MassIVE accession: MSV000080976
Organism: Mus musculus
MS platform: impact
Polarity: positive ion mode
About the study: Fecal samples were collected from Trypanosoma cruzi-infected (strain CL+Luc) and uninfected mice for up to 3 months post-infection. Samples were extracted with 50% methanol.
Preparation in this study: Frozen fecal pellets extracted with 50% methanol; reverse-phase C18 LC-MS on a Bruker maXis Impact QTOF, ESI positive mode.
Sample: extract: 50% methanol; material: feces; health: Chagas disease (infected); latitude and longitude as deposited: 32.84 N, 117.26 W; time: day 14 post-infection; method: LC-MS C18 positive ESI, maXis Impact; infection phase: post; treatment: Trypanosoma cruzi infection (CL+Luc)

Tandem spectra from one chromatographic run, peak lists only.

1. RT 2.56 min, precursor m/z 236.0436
116.056	113
134.066	114
144.050	228
148.046	35
162.060	999
163.065	75
192.040	53
202.022	49
208.011	40
208.034	49
210.048	158
218.013	35
220.032	101
228.058	115

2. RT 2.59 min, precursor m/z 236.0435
116.056	98
134.066	132
144.050	170
148.046	53
162.060	999
163.063	76
174.027	39
192.039	67
202.022	89
208.012	51
210.049	165
218.016	36
220.033	113
228.059	99

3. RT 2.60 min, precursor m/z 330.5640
162.060	999
163.063	89
190.055	51
202.022	58
210.048	76
220.032	89
228.059	67
238.043	139
246.011	52
254.037	75
256.053	153
264.021	151
282.032	402
300.042	62

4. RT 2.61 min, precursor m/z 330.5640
144.050	49
162.060	999
163.064	90
202.022	64
210.048	86
220.032	86
228.059	68
238.043	141
246.011	49
254.038	71
256.053	151
264.022	142
282.032	373
300.043	67

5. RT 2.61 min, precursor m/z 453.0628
162.061	128
202.023	41
210.049	47
220.034	84
238.043	116
246.013	148
256.053	141
264.022	384
265.029	46
273.026	71
282.032	999
283.035	130
300.043	170
453.063	121

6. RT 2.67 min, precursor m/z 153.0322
90.053	210
115.049	163
116.056	663
117.063	511
119.026	333
128.030	366
128.056	169
134.065	283
143.041	217
144.050	757
145.057	999
146.064	303
148.012	249
148.045	283

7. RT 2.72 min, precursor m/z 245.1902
86.104	130
116.056	88
134.066	93
144.050	141
162.060	999
163.064	72
188.039	55
192.037	113
202.022	111
210.048	198
220.034	160
228.060	132
236.027	91
238.043	256

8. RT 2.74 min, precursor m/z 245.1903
86.103	418
116.055	94
134.066	99
144.050	164
162.060	999
188.039	92
192.038	149
202.020	93
208.033	97
210.049	232
220.032	198
228.059	189
236.028	144
238.043	303

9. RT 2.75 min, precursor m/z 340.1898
86.103	77
110.076	67
119.066	68
121.081	310
129.108	58
147.061	999
148.064	108
162.059	98
163.093	110
238.042	55
264.023	116
282.032	136
322.179	250
340.187	82

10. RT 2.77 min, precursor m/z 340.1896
84.089	67
86.104	69
119.067	43
121.081	308
147.061	999
147.096	66
148.064	64
155.123	50
162.059	90
163.092	89
264.022	65
282.032	166
322.177	182
340.189	66

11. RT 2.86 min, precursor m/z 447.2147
86.104	40
110.077	37
117.041	40
136.081	57
145.034	313
149.065	40
162.062	26
165.059	23
175.044	111
177.060	999
178.063	161
311.094	64
312.095	24
359.116	41

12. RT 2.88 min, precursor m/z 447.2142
72.088	44
84.088	46
86.103	63
116.076	37
117.040	36
145.033	375
146.038	44
149.064	39
175.043	75
177.060	999
178.063	157
201.129	36
282.029	38
311.096	64

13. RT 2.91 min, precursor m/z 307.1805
70.073	999
84.088	227
86.104	208
110.077	164
112.093	730
129.110	200
130.072	152
137.065	385
146.032	179
162.063	144
170.102	221
175.126	299
203.037	504
221.048	498

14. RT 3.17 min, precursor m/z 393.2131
84.051	25
84.088	32
86.105	71
110.077	41
120.087	69
136.082	91
185.170	39
216.093	142
222.089	25
240.091	67
241.146	41
267.093	29
300.113	105
393.212	999

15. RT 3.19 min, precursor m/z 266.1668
72.089	236
103.060	109
110.077	184
120.086	224
121.089	103
122.042	97
137.066	999
138.068	155
177.060	120
180.017	145
191.075	289
204.141	229
219.071	174
253.092	110

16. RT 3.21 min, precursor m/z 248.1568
84.089	294
91.062	123
107.056	228
112.117	229
119.055	112
131.054	163
155.124	620
205.021	246
209.044	148
210.073	107
223.034	318
225.096	999
226.098	122
241.043	389

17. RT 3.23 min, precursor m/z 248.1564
84.088	200
91.060	132
107.055	251
112.118	335
113.077	128
155.124	628
179.091	115
205.022	172
209.043	131
210.072	154
223.032	383
225.095	999
226.098	150
241.043	282

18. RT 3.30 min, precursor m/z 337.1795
84.087	180
86.103	87
105.076	159
120.089	147
130.072	113
132.086	555
138.097	372
162.061	187
163.092	108
175.123	104
178.091	999
195.121	93
196.101	126
207.068	161

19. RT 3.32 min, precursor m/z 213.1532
79.062	200
81.076	66
84.967	63
91.061	92
93.076	370
97.072	64
105.052	63
105.076	77
107.091	181
133.107	116
135.122	999
149.137	68
151.119	44
159.124	49

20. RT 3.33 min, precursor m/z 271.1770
84.088	160
107.055	999
112.118	384
113.078	124
129.143	142
135.049	150
148.054	116
150.073	388
151.079	126
155.124	477
163.080	206
165.097	266
191.073	511
206.120	130

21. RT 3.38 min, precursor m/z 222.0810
92.056	37
107.055	439
108.057	34
116.056	83
123.049	53
134.068	61
144.052	161
148.046	81
158.975	32
162.061	999
163.065	58
174.992	48
203.990	43
206.121	51

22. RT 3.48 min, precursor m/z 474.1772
137.065	35
205.139	18
206.123	111
235.149	26
236.133	138
276.211	18
277.196	20
294.223	16
306.222	21
307.206	23
455.258	19
472.155	20
472.283	76
474.177	999

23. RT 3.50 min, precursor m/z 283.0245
86.013	48
92.055	89
107.093	21
108.051	138
132.017	138
145.035	37
149.064	19
152.023	999
153.025	59
154.019	38
156.017	124
161.063	20
177.060	36
281.097	26

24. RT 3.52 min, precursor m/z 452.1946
126.096	119
157.992	125
188.041	158
215.132	122
239.178	163
260.062	207
273.168	140
278.992	74
299.188	513
300.190	123
412.115	88
427.202	152
445.209	108
452.194	999

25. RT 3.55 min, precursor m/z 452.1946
86.103	222
100.082	329
110.076	165
120.085	171
136.083	154
146.087	999
177.059	147
188.041	185
215.132	155
239.180	312
259.168	150
273.169	158
299.187	538
452.191	864

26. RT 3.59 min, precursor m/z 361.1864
110.075	17
120.088	32
123.087	15
137.066	17
149.067	17
159.097	18
231.125	22
235.000	15
287.047	44
289.166	999
290.170	103
291.170	17
303.178	16
361.187	697

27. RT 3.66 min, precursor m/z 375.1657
86.103	206
120.087	115
124.083	58
148.081	66
149.068	56
166.091	96
188.076	132
216.126	59
245.141	88
289.159	59
303.146	999
304.150	145
317.158	87
375.165	762

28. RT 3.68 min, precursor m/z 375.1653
70.073	129
84.088	99
86.104	177
110.076	101
120.088	265
149.063	116
166.092	137
188.077	180
263.143	430
303.146	999
304.148	221
317.160	98
373.261	102
375.165	677

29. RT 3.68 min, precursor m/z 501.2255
86.104	84
110.076	82
148.010	999
156.084	78
177.058	196
317.140	217
340.122	110
372.148	94
442.154	235
443.153	99
480.310	112
498.275	120
499.266	165
501.226	408

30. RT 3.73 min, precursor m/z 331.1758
93.076	24
120.085	33
130.073	23
131.090	25
146.065	32
185.139	28
219.104	25
228.056	24
247.082	26
259.156	999
260.160	143
269.089	26
288.100	23
331.176	980
